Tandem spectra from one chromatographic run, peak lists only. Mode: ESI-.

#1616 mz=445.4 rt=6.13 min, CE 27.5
strong (>30%): 313.3 415.3
medium (5-30%): 191.1 295.3 314.4 416.4 427.4
weak (<5%): 331.2 428.4

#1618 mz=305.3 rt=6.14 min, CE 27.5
strong (>30%): 261.1 287.2
medium (5-30%): 207.3 285.3 286.2 288.2
weak (<5%): 233.2 262.2 277.0 303.3

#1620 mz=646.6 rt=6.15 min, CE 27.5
strong (>30%): 365.4 390.4 616.7 617.8
medium (5-30%): 263.2 347.4 364.4 391.4 406.4 598.7 614.7 615.8 627.6 628.7

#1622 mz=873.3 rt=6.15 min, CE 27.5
strong (>30%): 726.6 741.7
medium (5-30%): 752.7 811.6

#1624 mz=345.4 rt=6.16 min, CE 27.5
strong (>30%): 313.3
medium (5-30%): 314.4
weak (<5%): 331.3

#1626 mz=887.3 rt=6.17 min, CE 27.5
strong (>30%): 739.6 765.5 824.5
medium (5-30%): 283.2 581.4 738.4 740.5 764.6 766.6 809.5 823.3 825.7 826.7 827.7

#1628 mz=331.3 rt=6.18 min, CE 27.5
strong (>30%): 313.3
medium (5-30%): 314.2
weak (<5%): 331.2

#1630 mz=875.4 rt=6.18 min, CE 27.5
strong (>30%): 726.7 727.6
medium (5-30%): 741.6 742.7 743.8 752.6 753.6 811.7
weak (<5%): 812.6

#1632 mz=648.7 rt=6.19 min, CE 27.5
strong (>30%): 365.4 366.5 390.5 391.5 616.7 617.7
medium (5-30%): 263.2 364.4 392.4 406.4 407.4 599.7 615.7 618.7

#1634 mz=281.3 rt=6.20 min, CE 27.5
strong (>30%): 263.2 281.3
medium (5-30%): 97.2 193.2 234.4 237.1 248.3 261.3 262.4 264.4
weak (<5%): 169.2 223.9 249.3 254.3

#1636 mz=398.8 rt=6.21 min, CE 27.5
strong (>30%): 331.3 371.3
medium (5-30%): 228.1 281.4 291.1 292.4 340.5 343.5 354.3 356.3 369.2 370.3 379.5 381.5

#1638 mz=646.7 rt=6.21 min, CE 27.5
strong (>30%): 364.4 365.4 390.4 614.7 616.6 617.7
medium (5-30%): 263.2 366.4 391.4 406.5 598.6 615.6 627.6 628.7

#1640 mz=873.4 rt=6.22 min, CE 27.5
strong (>30%): 726.6 741.7
medium (5-30%): 752.6 811.7
weak (<5%): 753.6 812.6

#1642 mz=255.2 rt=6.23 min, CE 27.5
strong (>30%): 255.2
medium (5-30%): 237.2
weak (<5%): 182.1 210.1 211.2 224.3 238.3

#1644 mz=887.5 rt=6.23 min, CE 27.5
strong (>30%): 740.5 765.5 766.6 824.0 824.6
medium (5-30%): 726.7 739.5 825.7 826.7 827.6 865.7
weak (<5%): 752.7 809.8 855.3

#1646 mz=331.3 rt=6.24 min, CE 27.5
strong (>30%): 313.3
medium (5-30%): 314.3
weak (<5%): 331.3

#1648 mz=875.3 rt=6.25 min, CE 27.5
strong (>30%): 726.6 727.7
medium (5-30%): 741.7 742.8 752.7 753.7
weak (<5%): 743.8 811.7 812.8

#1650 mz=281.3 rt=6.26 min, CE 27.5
strong (>30%): 263.3 281.4
medium (5-30%): 115.1 148.9 201.8 223.0 236.7 247.9 249.0 251.0 253.1 257.7 264.2 265.9

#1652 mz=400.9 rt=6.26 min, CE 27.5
strong (>30%): 294.9 400.9
medium (5-30%): 295.9

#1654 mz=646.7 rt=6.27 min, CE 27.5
strong (>30%): 364.4 365.5 390.4 614.7 616.7 617.7
medium (5-30%): 263.2 347.4 366.4 391.4 406.5 598.6 615.7 628.8

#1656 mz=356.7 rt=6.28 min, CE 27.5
strong (>30%): 294.9 312.7
medium (5-30%): 310.8 311.9 315.0 335.1 338.0
weak (<5%): 188.8 207.0 247.2 275.1 328.1 331.0 336.9

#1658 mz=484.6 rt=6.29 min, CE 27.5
strong (>30%): 440.9
medium (5-30%): 378.9 401.0
weak (<5%): 442.0 458.9 463.0 465.0 484.8

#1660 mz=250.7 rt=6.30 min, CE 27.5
strong (>30%): 188.9 206.2 206.9
medium (5-30%): 177.9 179.0 218.0 218.9 220.3 223.3 231.8 233.0 234.9
weak (<5%): 168.1 221.1

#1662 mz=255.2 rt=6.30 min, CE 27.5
strong (>30%): 236.8 255.1
medium (5-30%): 166.9 183.9 187.9 197.1 211.1 223.0 236.0 238.2
weak (<5%): 147.8 183.2 195.9 245.6

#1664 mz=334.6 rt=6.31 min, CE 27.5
strong (>30%): 294.9
weak (<5%): 291.0 295.9

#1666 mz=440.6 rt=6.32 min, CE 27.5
strong (>30%): 400.9
medium (5-30%): 335.1 378.5 396.3 397.0 417.8 422.9 430.8
weak (<5%): 377.3 383.3 402.1 409.5 422.1 426.8

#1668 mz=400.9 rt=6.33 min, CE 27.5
strong (>30%): 294.9 400.9
medium (5-30%): 378.0 382.8 387.0
weak (<5%): 295.9 356.8

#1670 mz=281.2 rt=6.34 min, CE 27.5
strong (>30%): 237.0 262.7 281.2
medium (5-30%): 242.0 248.9 250.0 263.4 264.2
weak (<5%): 195.0 238.1 251.3 252.2 255.0 266.0

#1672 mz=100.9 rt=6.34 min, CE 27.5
strong (>30%): 101.0
medium (5-30%): 57.0

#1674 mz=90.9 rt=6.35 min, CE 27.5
strong (>30%): 90.9
weak (<5%): 59.0 71.0

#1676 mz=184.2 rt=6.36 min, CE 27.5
strong (>30%): 89.0 139.0 165.0
medium (5-30%): 57.0 68.9 101.1 113.0 120.8 125.1 140.1 141.1 143.0 145.1
weak (<5%): 127.2

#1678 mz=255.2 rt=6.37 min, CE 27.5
strong (>30%): 237.0
medium (5-30%): 211.0 236.3 238.0 255.2
weak (<5%): 212.1 240.9

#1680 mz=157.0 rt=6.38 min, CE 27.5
strong (>30%): 157.0
medium (5-30%): 113.0
weak (<5%): 84.9 95.0 111.1 111.9 114.0 120.1 125.0 127.1 128.1 139.0

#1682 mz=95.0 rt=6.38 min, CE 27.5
strong (>30%): 94.9

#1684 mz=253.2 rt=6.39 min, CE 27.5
strong (>30%): 234.9
medium (5-30%): 230.9 234.3 235.8 253.0
weak (<5%): 114.8 209.0 223.0 224.3 237.0 242.9 244.0

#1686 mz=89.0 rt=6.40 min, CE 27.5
strong (>30%): 89.0
medium (5-30%): 88.4

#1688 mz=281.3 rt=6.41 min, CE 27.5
strong (>30%): 236.9 262.8
medium (5-30%): 224.0 240.8 248.0 258.9 259.9 263.9 270.9 271.9 273.1 281.2
weak (<5%): 190.9 209.2

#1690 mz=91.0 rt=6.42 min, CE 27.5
strong (>30%): 90.9
medium (5-30%): 71.0
weak (<5%): 58.9 74.9 89.1

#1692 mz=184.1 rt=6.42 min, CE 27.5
strong (>30%): 89.0 139.0 165.0
medium (5-30%): 68.9 86.9 97.0 109.0 111.0 116.0 123.0 126.1 139.8 166.0
weak (<5%): 141.1

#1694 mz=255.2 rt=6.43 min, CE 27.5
strong (>30%): 237.0
medium (5-30%): 235.8 246.1 255.4
weak (<5%): 211.0 219.0 232.9 237.9

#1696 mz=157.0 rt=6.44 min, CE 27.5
strong (>30%): 157.1
medium (5-30%): 113.1
weak (<5%): 95.1 98.5 128.0 138.0 139.1

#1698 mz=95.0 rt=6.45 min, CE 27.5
strong (>30%): 94.9

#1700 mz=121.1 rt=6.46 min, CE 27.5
strong (>30%): 120.9
medium (5-30%): 77.1

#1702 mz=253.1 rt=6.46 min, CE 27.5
strong (>30%): 235.0
medium (5-30%): 234.3 253.0
weak (<5%): 119.1 209.4 236.0 240.4 243.9

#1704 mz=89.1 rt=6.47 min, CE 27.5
strong (>30%): 88.9

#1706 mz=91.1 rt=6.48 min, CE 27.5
strong (>30%): 90.9
medium (5-30%): 70.9
weak (<5%): 59.0 89.0

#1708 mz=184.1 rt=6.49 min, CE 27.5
strong (>30%): 89.0 139.0 164.9
medium (5-30%): 69.0 109.1 121.0 125.1 137.2 140.1 141.1 146.9 153.8 166.0 167.1

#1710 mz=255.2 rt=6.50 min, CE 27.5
strong (>30%): 236.9
medium (5-30%): 235.9 255.1
weak (<5%): 222.8 246.1 246.9

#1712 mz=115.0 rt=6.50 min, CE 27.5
strong (>30%): 114.9
weak (<5%): 70.9 97.0

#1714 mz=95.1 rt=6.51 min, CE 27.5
strong (>30%): 95.0
medium (5-30%): 94.1

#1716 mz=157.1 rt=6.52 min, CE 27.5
strong (>30%): 157.1
medium (5-30%): 113.0
weak (<5%): 71.0 95.1 99.0 125.1 129.1 138.3 139.0

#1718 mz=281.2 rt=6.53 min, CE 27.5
strong (>30%): 237.1 263.0 263.9 280.9
medium (5-30%): 236.1 250.5 251.5 259.1 262.0 269.0 271.7 272.3
weak (<5%): 209.1 224.2

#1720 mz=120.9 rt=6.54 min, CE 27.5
strong (>30%): 121.0
medium (5-30%): 77.0
weak (<5%): 93.0

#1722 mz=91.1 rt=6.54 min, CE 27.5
strong (>30%): 90.9
medium (5-30%): 70.9
weak (<5%): 58.9 89.0

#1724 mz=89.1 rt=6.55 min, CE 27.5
strong (>30%): 88.9

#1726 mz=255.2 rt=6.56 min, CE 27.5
strong (>30%): 236.8
medium (5-30%): 237.9 245.9 255.0
weak (<5%): 197.1 211.0 233.7 234.6 245.0 246.9

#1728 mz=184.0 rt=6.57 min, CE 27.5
strong (>30%): 88.9 138.9 165.0
medium (5-30%): 69.1 87.1 92.1 96.9 101.2 108.9 125.1 140.1 155.1 156.0 165.9

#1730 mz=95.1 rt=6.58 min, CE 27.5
strong (>30%): 94.9
medium (5-30%): 94.0

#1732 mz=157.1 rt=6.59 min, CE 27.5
strong (>30%): 157.1
medium (5-30%): 113.0 138.9
weak (<5%): 111.2 111.8

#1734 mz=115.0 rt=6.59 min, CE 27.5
strong (>30%): 114.9
weak (<5%): 96.9

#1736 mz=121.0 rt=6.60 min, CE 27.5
strong (>30%): 120.9
medium (5-30%): 77.0
weak (<5%): 92.9

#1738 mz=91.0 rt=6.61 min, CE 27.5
strong (>30%): 90.9
medium (5-30%): 70.9
weak (<5%): 59.0 88.9

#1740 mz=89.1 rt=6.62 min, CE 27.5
strong (>30%): 88.9
weak (<5%): 70.9

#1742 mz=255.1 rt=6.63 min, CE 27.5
strong (>30%): 236.3 236.9 255.3
medium (5-30%): 211.0 245.3 246.7
weak (<5%): 182.2 233.8 237.6 238.2 245.9

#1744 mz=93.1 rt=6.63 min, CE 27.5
strong (>30%): 92.9
weak (<5%): 92.1

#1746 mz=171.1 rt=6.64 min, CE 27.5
strong (>30%): 171.1
medium (5-30%): 127.1 140.9 153.0
weak (<5%): 97.3 106.3 124.1 125.1 128.0 138.8 143.1 152.0 154.0 160.8

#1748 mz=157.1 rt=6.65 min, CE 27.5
strong (>30%): 157.0
medium (5-30%): 139.0
weak (<5%): 99.1 100.9 111.1 112.2 113.0 125.0 129.1

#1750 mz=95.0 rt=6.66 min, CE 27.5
strong (>30%): 95.0
medium (5-30%): 94.2

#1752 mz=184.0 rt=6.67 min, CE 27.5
strong (>30%): 89.0 100.9 139.0 165.0
medium (5-30%): 57.1 68.9 108.9 129.1 140.3 155.0 156.0 166.0
weak (<5%): 126.1 146.2

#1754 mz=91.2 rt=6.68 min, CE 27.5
strong (>30%): 91.1
medium (5-30%): 70.9
weak (<5%): 59.0 88.9

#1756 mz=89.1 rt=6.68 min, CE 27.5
strong (>30%): 89.0
medium (5-30%): 88.1

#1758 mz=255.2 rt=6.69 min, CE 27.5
strong (>30%): 236.7 255.1
medium (5-30%): 211.0 232.9 238.0 246.2 246.9
weak (<5%): 115.0 184.0 195.1 219.5 234.1 240.8 245.0

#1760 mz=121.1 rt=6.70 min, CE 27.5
strong (>30%): 121.0
weak (<5%): 76.9 93.1

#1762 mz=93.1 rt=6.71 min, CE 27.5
strong (>30%): 92.9

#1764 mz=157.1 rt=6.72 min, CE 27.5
strong (>30%): 157.1
medium (5-30%): 113.0 138.9
weak (<5%): 98.1 99.0 110.9 112.1 113.9 137.8 140.2

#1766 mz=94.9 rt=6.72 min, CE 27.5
strong (>30%): 95.0
medium (5-30%): 94.1

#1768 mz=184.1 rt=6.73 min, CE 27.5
strong (>30%): 89.1 139.1 164.9 165.9
medium (5-30%): 57.1 68.8 97.0 101.1 108.9 140.0 141.1 152.1 153.0 155.1

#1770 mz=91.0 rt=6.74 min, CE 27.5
strong (>30%): 90.9
medium (5-30%): 71.0
weak (<5%): 58.9 89.0

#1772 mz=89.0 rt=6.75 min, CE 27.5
strong (>30%): 88.9

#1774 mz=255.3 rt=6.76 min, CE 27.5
strong (>30%): 237.0 255.3
medium (5-30%): 211.0 236.0 238.0 242.8 245.9 247.0
weak (<5%): 149.0 154.7 174.8 195.0 209.4 222.0

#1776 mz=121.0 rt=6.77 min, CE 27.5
strong (>30%): 120.9
weak (<5%): 77.0 93.0

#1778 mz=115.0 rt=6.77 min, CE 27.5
strong (>30%): 115.0
weak (<5%): 59.0 70.8 87.0 97.0

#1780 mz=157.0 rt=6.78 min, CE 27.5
strong (>30%): 157.1
medium (5-30%): 113.0
weak (<5%): 95.1 111.1 115.0 129.1 129.9 139.0

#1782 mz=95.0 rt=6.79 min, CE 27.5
strong (>30%): 94.9
medium (5-30%): 93.9

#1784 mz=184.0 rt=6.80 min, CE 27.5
strong (>30%): 68.9 89.0 139.0 165.1
medium (5-30%): 112.2 113.0 124.8 126.2 138.4 140.1 141.1 156.9 166.0 168.0

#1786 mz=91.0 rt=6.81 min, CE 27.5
strong (>30%): 91.0
medium (5-30%): 59.0 71.0
weak (<5%): 88.9

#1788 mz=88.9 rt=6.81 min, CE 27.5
strong (>30%): 88.9
medium (5-30%): 88.0

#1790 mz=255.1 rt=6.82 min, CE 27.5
strong (>30%): 235.9 236.9 237.9 245.9 246.8 255.1
medium (5-30%): 161.1 182.1 193.1 196.9 210.2 211.2 233.6 244.9

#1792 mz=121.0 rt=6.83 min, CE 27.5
strong (>30%): 120.9
weak (<5%): 77.0

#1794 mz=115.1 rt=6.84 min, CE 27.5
strong (>30%): 114.9
weak (<5%): 97.0

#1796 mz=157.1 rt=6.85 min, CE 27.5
strong (>30%): 157.1
medium (5-30%): 113.0 139.0
weak (<5%): 85.2 95.0 98.9 100.9 110.8 124.1 127.0 128.0 128.9 137.8

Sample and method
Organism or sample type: Rattus norvegicus
MS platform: Thermo Q Exactive Orbitrap
Method: negative mode, reversed phase C18-PFP
Material: brain tissue
This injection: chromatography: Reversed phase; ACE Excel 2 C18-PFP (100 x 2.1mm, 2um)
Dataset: Cocaine administration and withdrawal
